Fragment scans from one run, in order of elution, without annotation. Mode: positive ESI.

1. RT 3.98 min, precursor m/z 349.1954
mzs: [146.0493,149.0927,153.0924,175.0744,175.1140,183.1019,223.1366,293.1832,347.1865,349.1975]
intensities: [28,19,18,34,20,20,25,20,24,100]

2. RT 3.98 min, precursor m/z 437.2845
mzs: [125.0630,141.0958,165.0878,193.0839,243.1618,273.1202,366.1700,435.2353,435.2730,437.2863]
intensities: [22,16,21,17,17,20,16,48,69,100]

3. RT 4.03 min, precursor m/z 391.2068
mzs: [139.0614,161.0962,213.1037,245.0966,250.1104,283.1794,309.1549,312.2439,327.1778,391.2084]
intensities: [12,12,20,13,12,13,14,13,13,100]

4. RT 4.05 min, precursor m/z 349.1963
mzs: [99.0400,113.0608,127.1178,135.0838,141.0789,167.1037,235.1236,237.1096,253.1778,349.1965]
intensities: [6,7,5,6,5,7,5,5,6,100]

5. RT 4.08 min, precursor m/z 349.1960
mzs: [113.0590,149.0966,167.1041,173.1483,185.1006,190.0564,232.1259,333.2057,341.1564,349.1982]
intensities: [13,13,14,13,12,13,15,23,14,100]

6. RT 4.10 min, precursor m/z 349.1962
mzs: [101.0630,105.0740,109.0632,125.0986,133.1032,213.0524,237.1101,291.1766,333.1723,349.1954]
intensities: [12,14,12,16,12,14,12,14,17,100]

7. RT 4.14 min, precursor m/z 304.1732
mzs: [96.0886,111.0836,113.0592,114.0692,118.0401,137.0602,137.1007,138.0654,155.1022,245.1096]
intensities: [14,16,100,28,15,43,14,16,15,19]

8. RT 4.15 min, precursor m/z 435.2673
mzs: [179.0626,227.1286,267.1533,277.0905,287.0944,290.1494,291.1238,347.2303,433.2391,435.2712]
intensities: [13,15,12,11,13,11,11,12,20,100]

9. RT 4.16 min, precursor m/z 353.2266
mzs: [105.0740,119.0896,125.1187,201.1515,280.0786,287.0673,307.1977,332.1894,351.2102,353.2267]
intensities: [11,9,8,9,9,8,10,10,26,100]

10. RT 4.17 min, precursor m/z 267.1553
mzs: [109.0632,111.1193,167.1350,207.1753,209.1521,213.0292,221.1556,234.1449,252.2350,267.1561]
intensities: [22,21,20,19,22,18,19,24,18,100]

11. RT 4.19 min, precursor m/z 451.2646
mzs: [163.0792,167.1041,181.0917,229.1329,299.2325,383.2424,434.2544,449.2460,449.3114,451.2673]
intensities: [11,15,11,11,12,12,13,51,12,100]

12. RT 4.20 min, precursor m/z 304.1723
mzs: [113.0596,114.0619,115.0746,127.0732,135.0749,138.0654,147.1198,222.0817,243.0406,267.2021]
intensities: [100,18,20,25,18,19,20,16,15,18]

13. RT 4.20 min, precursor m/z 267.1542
mzs: [137.1309,143.1039,193.0798,193.1213,206.0559,207.1330,233.1158,249.1530,251.1675,267.1553]
intensities: [14,11,17,11,11,13,11,11,12,100]

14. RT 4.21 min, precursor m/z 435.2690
mzs: [167.0721,181.0452,233.1261,251.1237,261.1426,335.1757,417.2717,433.2160,433.2539,435.2713]
intensities: [17,11,11,11,11,11,11,14,18,100]

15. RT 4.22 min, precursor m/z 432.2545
mzs: [135.0724,191.1091,193.0964,195.0857,196.1441,239.1175,253.1211,307.1172,329.0785,416.2448]
intensities: [79,76,81,86,79,100,76,93,98,76]

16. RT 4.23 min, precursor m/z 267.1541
mzs: [79.0569,95.0878,143.1062,187.1160,213.0782,217.0794,247.1242,248.1019,249.1472,267.1551]
intensities: [9,10,9,9,11,10,9,10,11,100]

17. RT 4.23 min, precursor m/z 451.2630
mzs: [178.0855,193.0851,209.0883,276.1757,323.0692,347.1776,435.2542,449.2155,449.2489,451.2659]
intensities: [12,13,15,14,13,14,13,26,75,100]

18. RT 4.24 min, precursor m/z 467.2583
mzs: [99.0569,153.0874,304.0846,319.1757,430.2892,431.2003,431.2897,447.2389,465.2454,467.2632]
intensities: [26,25,30,25,33,33,35,25,40,100]

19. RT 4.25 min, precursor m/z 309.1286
mzs: [95.0835,99.0438,171.1100,181.0825,268.1301,275.1497,275.2060,290.1623,291.2011,309.1292]
intensities: [9,9,7,8,7,8,10,16,7,100]

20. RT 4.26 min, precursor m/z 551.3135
mzs: [83.0512,184.0710,239.1255,245.1402,433.2497,435.2333,534.3055,535.3052,549.3058,551.3209]
intensities: [22,33,22,21,22,23,22,24,45,100]

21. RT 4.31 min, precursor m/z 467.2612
mzs: [99.0475,101.0889,109.0631,165.0891,173.1009,199.0947,433.2874,435.2363,465.2422,467.2596]
intensities: [32,34,46,34,35,32,46,33,100,82]

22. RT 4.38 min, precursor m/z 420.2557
mzs: [105.0738,147.0760,227.1250,234.0652,241.1376,305.1725,336.0984,385.2220,401.2466,403.2504]
intensities: [66,39,53,45,37,40,39,100,48,41]

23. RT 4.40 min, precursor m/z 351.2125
mzs: [107.0488,129.0697,165.0916,189.0963,235.2122,267.1202,299.1993,342.1458,349.1945,351.2118]
intensities: [14,13,14,17,13,15,14,15,17,100]

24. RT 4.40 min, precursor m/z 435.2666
mzs: [109.0609,111.0886,141.0908,189.1264,389.2258,399.1618,419.2435,433.2277,433.2547,435.2688]
intensities: [26,23,19,15,17,18,16,29,28,100]

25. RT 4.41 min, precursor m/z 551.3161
mzs: [184.0728,267.1072,335.1808,359.2891,427.1614,433.2138,451.1178,477.2684,549.2974,551.3175]
intensities: [59,35,39,35,40,49,36,43,98,100]

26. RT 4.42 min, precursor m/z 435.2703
mzs: [133.0687,149.0618,165.1072,217.1374,242.1534,337.1768,401.2468,418.2690,433.2557,435.2695]
intensities: [23,23,24,24,25,26,38,28,54,100]

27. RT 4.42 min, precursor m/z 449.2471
mzs: [109.0673,193.1240,193.1465,227.1284,263.1645,372.1579,373.2498,432.2382,447.2377,449.2502]
intensities: [26,25,23,26,30,26,26,25,25,100]

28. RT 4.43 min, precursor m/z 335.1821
mzs: [127.1113,135.1188,167.0320,167.1324,217.0768,225.0951,299.0912,299.1841,316.1203,335.1783]
intensities: [27,23,26,26,21,23,20,30,20,100]

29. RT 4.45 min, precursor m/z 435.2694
mzs: [91.0536,155.0698,219.0911,300.1112,310.1679,387.6600,399.2416,433.2199,433.2605,435.2676]
intensities: [23,20,22,23,20,20,29,32,44,100]

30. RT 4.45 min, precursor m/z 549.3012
mzs: [119.0851,123.0400,267.0585,290.2134,307.1914,321.1582,323.1818,547.2802,547.3276,549.3026]
intensities: [23,33,24,26,23,30,26,72,35,100]

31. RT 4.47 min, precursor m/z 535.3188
mzs: [166.0887,335.2234,352.2169,379.2018,391.2069,405.3454,419.2104,525.7579,533.2968,535.3213]
intensities: [18,19,24,18,23,18,18,19,29,100]

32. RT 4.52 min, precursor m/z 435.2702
mzs: [113.0611,125.0934,167.1162,183.0930,224.0806,249.1477,433.2212,433.2340,433.2508,435.2702]
intensities: [6,6,7,7,7,6,13,12,12,100]

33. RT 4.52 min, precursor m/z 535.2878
mzs: [142.0484,167.1068,265.1058,277.1436,287.1653,291.1536,519.3287,533.2710,533.3146,535.2852]
intensities: [24,23,100,23,26,25,32,64,56,39]

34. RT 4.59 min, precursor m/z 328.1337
mzs: [107.0859,113.0593,113.0829,119.1046,168.1093,185.0621,194.0681,275.1011,326.1117,328.1377]
intensities: [8,100,5,5,4,16,18,5,5,10]

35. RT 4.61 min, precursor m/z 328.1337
mzs: [113.0592,115.0752,129.0517,161.0559,173.0931,175.0979,195.1469,227.1523,273.1873,297.1379]
intensities: [100,25,24,23,23,23,25,25,24,22]

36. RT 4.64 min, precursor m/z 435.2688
mzs: [109.0633,165.0945,179.1053,236.1402,245.1359,399.2412,417.2557,417.3371,433.2556,435.2699]
intensities: [8,8,9,7,19,7,8,8,8,100]

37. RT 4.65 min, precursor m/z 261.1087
mzs: [113.0598,127.0731,158.9953,161.0131,179.0625,217.1561,227.0654,242.0047,259.2924,261.1120]
intensities: [100,16,15,18,24,16,17,18,19,97]

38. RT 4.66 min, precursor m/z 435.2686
mzs: [113.0568,119.0865,224.1431,227.1227,245.1351,249.1700,399.2340,399.2473,433.2479,435.2711]
intensities: [9,9,9,11,18,8,12,17,11,100]

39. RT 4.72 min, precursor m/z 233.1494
mzs: [105.0516,151.0786,169.1234,210.1152,215.1068,215.1603,217.1425,224.1015,233.1496]
intensities: [6,5,5,9,3,7,8,7,100]

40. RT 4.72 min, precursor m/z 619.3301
mzs: [123.0800,227.1272,245.1397,397.2236,413.2175,429.2134,432.2324,584.3157,617.3329,617.3678]
intensities: [50,100,58,70,78,70,43,44,44,47]

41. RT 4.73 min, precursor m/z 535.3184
mzs: [151.1153,184.0816,193.1255,293.1696,335.1785,393.2189,419.2331,533.2983,533.3063,535.3214]
intensities: [22,20,31,26,34,29,21,27,32,100]

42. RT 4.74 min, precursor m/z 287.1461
mzs: [83.0878,96.0868,98.9441,112.9912,113.0585,114.0607,126.9833,167.1169,171.1363,224.0685]
intensities: [13,14,16,14,100,15,15,20,13,15]

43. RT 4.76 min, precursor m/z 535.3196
mzs: [184.0746,291.1577,293.1387,319.1941,335.1852,439.2850,518.3321,533.2727,533.3082,535.3243]
intensities: [34,35,36,32,42,32,38,68,62,100]

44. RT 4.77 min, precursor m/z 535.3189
mzs: [104.1045,184.0714,251.1188,291.1436,293.1693,518.3269,519.3265,533.2459,533.3079,535.3236]
intensities: [26,39,26,21,21,22,28,20,31,100]

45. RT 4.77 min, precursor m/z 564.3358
mzs: [227.1255,245.1396,387.2300,397.1947,415.2340,512.2869,529.3036,547.3045,548.3046,561.3322]
intensities: [100,58,66,52,67,58,69,65,47,90]

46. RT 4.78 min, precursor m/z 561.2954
mzs: [143.0704,209.1143,227.1263,243.1255,355.2136,387.2008,415.2379,417.2181,541.2943,553.2119]
intensities: [65,72,55,59,73,60,74,66,100,51]

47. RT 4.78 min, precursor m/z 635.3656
mzs: [171.1012,209.0739,229.0680,246.1427,385.2168,409.2069,411.2019,632.3470,633.3652,633.5333]
intensities: [59,66,48,63,49,49,52,58,100,61]

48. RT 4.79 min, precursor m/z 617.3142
mzs: [167.0684,227.1281,241.0916,245.1395,397.2394,411.2021,415.2371,580.3011,581.2900,615.3369]
intensities: [39,100,24,39,29,45,34,24,40,24]

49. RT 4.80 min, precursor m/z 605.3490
mzs: [95.0880,110.0638,151.1085,213.1542,237.0763,401.1862,471.1960,603.1606,603.3419,605.3433]
intensities: [35,32,33,38,31,51,32,41,55,100]

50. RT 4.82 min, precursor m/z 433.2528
mzs: [123.0844,164.0752,193.0829,222.1234,227.0957,275.1647,276.1401,279.1132,417.2666,433.2563]
intensities: [26,21,26,29,21,25,25,23,23,100]

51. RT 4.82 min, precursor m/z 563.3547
mzs: [212.1728,227.1647,261.1721,267.1568,305.1714,307.1527,543.3264,546.3076,561.3534,563.3580]
intensities: [27,25,25,34,32,28,29,26,59,100]

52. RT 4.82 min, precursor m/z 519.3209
mzs: [163.0696,241.1661,270.1399,289.1348,291.1988,375.2459,461.3114,517.2816,517.3187,519.3269]
intensities: [35,28,29,27,29,28,42,58,69,100]

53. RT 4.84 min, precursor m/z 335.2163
mzs: [123.0799,125.1298,169.1206,197.1316,211.0311,221.1092,276.1045,319.1107,333.2225,335.2174]
intensities: [7,7,10,7,7,10,7,7,8,100]

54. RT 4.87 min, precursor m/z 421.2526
mzs: [113.0948,156.0807,217.1557,340.2588,377.2250,404.2509,419.1989,419.2430,419.2780,421.2529]
intensities: [19,23,18,21,18,24,22,19,26,100]

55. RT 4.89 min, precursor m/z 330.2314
mzs: [98.9844,113.0607,149.0597,174.9897,176.9889,211.1359,251.0022,252.9953,254.9902,311.2197]
intensities: [100,33,48,52,50,28,35,59,32,39]

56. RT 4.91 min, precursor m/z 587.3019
mzs: [153.0915,189.1118,227.1270,383.2029,399.2035,400.2049,401.2195,413.2145,569.3006,585.3355]
intensities: [63,35,72,49,100,45,39,45,83,56]

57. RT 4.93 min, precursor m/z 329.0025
mzs: [98.9838,99.0193,99.0437,174.9900,193.1517,241.1161,251.0020,252.9942,295.1911,311.2184]
intensities: [100,30,26,36,26,24,88,32,36,34]

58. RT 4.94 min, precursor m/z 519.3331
mzs: [115.0730,203.1900,277.1762,359.2402,361.2473,403.2450,459.2714,517.2931,517.3498,519.3305]
intensities: [33,45,45,42,43,50,40,34,46,100]

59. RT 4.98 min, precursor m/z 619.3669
mzs: [218.1579,227.1278,245.1367,333.2004,357.1869,415.2524,599.3430,617.3218,617.3616,619.3747]
intensities: [42,60,56,53,43,48,44,51,100,60]

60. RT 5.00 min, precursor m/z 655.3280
mzs: [123.0777,165.1302,184.0715,247.1747,451.2759,465.3050,467.2304,617.3781,653.3466,655.3300]
intensities: [15,18,14,16,14,16,16,17,26,100]

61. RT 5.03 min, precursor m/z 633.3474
mzs: [152.1156,190.1248,227.1292,245.1469,339.6570,359.2103,446.2757,609.2158,615.3511,631.3367]
intensities: [51,40,41,45,41,43,39,39,62,100]

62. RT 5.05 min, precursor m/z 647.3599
mzs: [227.1277,253.1794,459.2611,557.3301,610.3420,611.3346,627.2692,629.3445,645.3547,645.4496]
intensities: [100,25,37,26,27,25,24,28,32,25]

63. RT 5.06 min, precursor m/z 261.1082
mzs: [113.0628,114.0606,123.1197,139.1133,153.0973,199.1258,199.1708,225.1489,245.1719,261.1103]
intensities: [38,18,24,27,16,19,19,21,18,100]

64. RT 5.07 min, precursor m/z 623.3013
mzs: [209.0762,227.1296,231.0078,245.1359,435.1631,435.2042,437.2090,621.3690,621.4059,623.3054]
intensities: [20,8,7,9,8,17,17,13,9,100]

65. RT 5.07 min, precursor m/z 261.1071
mzs: [113.0587,113.0803,127.1092,147.1176,189.0010,189.1324,193.1162,227.1708,243.1961,261.1107]
intensities: [24,12,12,14,12,12,14,27,24,100]

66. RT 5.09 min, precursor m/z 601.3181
mzs: [171.1024,189.1122,227.1264,245.1348,395.2094,397.2218,413.1810,413.2181,583.3144,584.3168]
intensities: [22,25,100,19,26,46,20,65,54,31]

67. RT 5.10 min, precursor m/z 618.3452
mzs: [227.1264,228.1503,246.1429,333.1523,397.2184,405.2237,413.2148,415.2346,435.1932,583.3122]
intensities: [41,24,23,28,28,27,100,26,31,69]

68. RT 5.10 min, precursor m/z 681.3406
mzs: [184.0733,439.2866,499.7587,661.3522,664.3387,678.3843,679.3277,679.3870,679.4375,681.3503]
intensities: [100,23,23,25,24,23,38,26,27,33]

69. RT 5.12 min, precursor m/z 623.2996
mzs: [173.1168,183.1010,252.1194,269.9304,481.1953,621.2896,621.3352,621.3484,621.3883,623.3047]
intensities: [28,28,21,22,22,22,32,26,25,100]

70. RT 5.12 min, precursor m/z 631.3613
mzs: [125.0971,163.1123,227.1261,245.1384,369.2256,443.2557,471.2625,613.3609,614.3621,629.2670]
intensities: [49,43,86,68,57,90,46,100,52,77]

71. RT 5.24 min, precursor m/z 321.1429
mzs: [107.0488,129.0515,133.0653,137.0980,139.1163,171.1021,176.0850,214.8931,243.1036,259.1649]
intensities: [77,77,89,64,68,66,100,70,79,70]

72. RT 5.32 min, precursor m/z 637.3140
mzs: [184.8837,235.1330,245.1561,276.1660,311.2527,411.2200,634.3436,635.3411,635.3887,637.3160]
intensities: [16,17,16,18,24,23,19,44,19,100]

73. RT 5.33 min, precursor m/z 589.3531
mzs: [125.0933,189.1084,227.1272,369.2303,387.2364,401.2477,415.2306,429.2493,553.3408,571.3450]
intensities: [56,65,89,46,100,70,47,76,59,61]

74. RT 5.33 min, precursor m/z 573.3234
mzs: [125.0950,183.1033,227.1282,261.1083,277.1736,373.1452,385.2175,386.2180,397.2214,555.3127]
intensities: [48,45,100,56,47,42,42,48,40,55]

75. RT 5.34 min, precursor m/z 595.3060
mzs: [159.0827,189.1242,227.1297,383.2532,437.2090,521.3352,592.3478,593.3326,593.3663,595.3103]
intensities: [22,31,36,25,29,25,27,66,38,100]

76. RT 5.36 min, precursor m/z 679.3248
mzs: [123.0730,337.1009,339.1231,347.2144,363.2162,365.1371,365.7003,429.2132,437.2126,679.3250]
intensities: [26,100,35,25,29,35,27,30,26,70]

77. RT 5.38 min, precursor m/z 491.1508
mzs: [105.0337,149.0595,160.9911,267.0526,285.0622,334.0958,335.0992,371.0801,389.0897,475.1063]
intensities: [21,19,6,6,5,100,8,6,6,15]

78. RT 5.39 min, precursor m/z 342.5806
mzs: [105.0336,149.0599,196.9509,212.9869,257.0076,265.0204,267.0145,280.2449,283.0234,285.0244]
intensities: [100,98,22,38,26,26,23,21,85,36]

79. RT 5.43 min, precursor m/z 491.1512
mzs: [105.0332,149.0584,160.9917,197.0107,285.0670,334.0967,335.1003,371.0807,475.1078,476.1078]
intensities: [13,15,6,5,6,100,10,6,15,10]

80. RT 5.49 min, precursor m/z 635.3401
mzs: [189.1147,249.1107,319.2222,337.1033,338.1064,447.2299,475.2321,597.3833,633.3592,635.3397]
intensities: [16,15,16,28,12,23,11,10,18,100]

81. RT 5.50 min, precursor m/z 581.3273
mzs: [227.1163,267.1593,277.2361,289.1832,421.2744,509.3215,561.3003,563.3611,579.2958,581.3317]
intensities: [17,18,15,20,15,15,21,15,23,100]

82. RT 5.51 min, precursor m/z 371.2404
mzs: [99.0808,109.1024,125.0928,171.0956,189.1099,227.1246,228.1340,267.2248,338.1502,371.2439]
intensities: [7,8,14,8,16,12,10,10,9,100]

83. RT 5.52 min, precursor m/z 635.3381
mzs: [99.0451,149.0609,171.0998,205.1165,309.1309,337.1083,338.1049,424.2816,633.3096,633.3613]
intensities: [33,34,70,36,44,78,46,35,37,100]

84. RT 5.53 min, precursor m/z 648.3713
mzs: [173.1272,181.1230,337.1038,339.1177,415.2361,421.2542,443.2769,451.3511,615.4052,646.4240]
intensities: [19,18,100,21,25,22,19,19,20,21]

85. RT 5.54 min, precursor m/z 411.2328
mzs: [101.0730,127.1180,149.0488,183.1360,239.1260,243.7396,252.9534,256.1593,290.2104,411.2358]
intensities: [10,9,10,10,10,10,10,10,11,100]

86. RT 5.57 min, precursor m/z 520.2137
mzs: [105.0312,149.0621,184.0729,233.0827,246.1115,261.1092,293.1084,329.2080,360.2803,517.3079]
intensities: [18,34,100,21,18,20,24,31,22,32]

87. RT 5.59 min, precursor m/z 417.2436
mzs: [95.0861,173.1106,173.1325,198.1155,236.1359,242.1163,263.1161,348.1660,399.2394,402.2441]
intensities: [78,78,60,60,58,58,66,88,100,62]

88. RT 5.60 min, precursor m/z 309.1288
mzs: [83.0767,95.0840,99.0834,135.1233,172.0858,249.0661,275.1998,291.1949,293.2112,309.1304]
intensities: [3,3,3,3,3,3,6,3,26,100]

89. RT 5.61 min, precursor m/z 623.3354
mzs: [135.1196,155.1119,211.0860,227.1292,399.2337,435.2361,436.2356,621.3239,621.3960,623.3407]
intensities: [8,9,10,14,9,14,15,10,9,100]

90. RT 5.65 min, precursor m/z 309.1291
mzs: [151.1026,165.1017,183.1006,262.2118,275.2034,291.1991,292.2522,293.2113,307.1551,309.1292]
intensities: [4,3,3,4,5,6,3,30,3,100]

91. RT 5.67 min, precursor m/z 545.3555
mzs: [99.0449,139.0637,201.1482,317.2182,360.2181,374.1884,511.3312,543.2687,543.3278,545.3635]
intensities: [15,15,14,17,15,15,17,16,14,100]

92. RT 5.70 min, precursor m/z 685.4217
mzs: [180.0901,182.0942,182.1189,227.1226,243.1152,255.1851,495.2876,623.3406,683.3688,683.4080]
intensities: [53,50,61,51,55,53,53,55,100,58]

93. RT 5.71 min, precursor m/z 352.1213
mzs: [84.0416,147.0644,173.1562,187.1492,211.1355,245.0785,279.1963,301.1960,329.1512,335.2396]
intensities: [62,50,56,74,64,70,50,62,90,100]

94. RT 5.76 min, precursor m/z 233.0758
mzs: [121.1083,187.1054,215.1767,233.0755]
intensities: [24,23,16,100]

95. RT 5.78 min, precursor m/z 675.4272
mzs: [143.1087,227.1717,467.2455,470.2625,483.3119,639.3990,655.4208,656.4182,673.3568,673.4145]
intensities: [69,84,84,75,84,89,91,71,95,100]

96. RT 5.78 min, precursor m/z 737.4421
mzs: [167.1040,219.1414,291.2017,307.1068,623.3647,699.4265,734.4033,735.3532,735.4249,737.4506]
intensities: [27,25,25,26,25,40,32,29,55,100]

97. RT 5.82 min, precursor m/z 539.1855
mzs: [137.1027,173.1296,227.1040,271.2249,295.2048,323.1551,408.2768,519.3019,537.3323,539.1896]
intensities: [18,17,23,18,18,17,20,17,37,100]

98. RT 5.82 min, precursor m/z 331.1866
mzs: [113.0969,128.1180,149.0637,153.0551,163.1450,251.0814,256.2067,257.1575,324.2048,331.1859]
intensities: [26,26,100,24,26,25,29,29,30,65]

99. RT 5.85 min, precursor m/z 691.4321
mzs: [139.0732,214.1231,309.2285,383.0156,458.2518,467.3167,671.4167,689.3702,689.4061,689.4580]
intensities: [35,38,36,37,36,40,38,36,100,52]

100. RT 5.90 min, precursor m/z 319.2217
mzs: [162.0504,205.1302,270.0998,283.0887,295.0812,301.2146,302.2223,317.1152,317.2109,319.2226]
intensities: [17,18,7,15,16,48,15,9,14,100]

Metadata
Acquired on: maXis
Sample: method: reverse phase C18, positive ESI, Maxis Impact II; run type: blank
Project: Lululemon clothes study
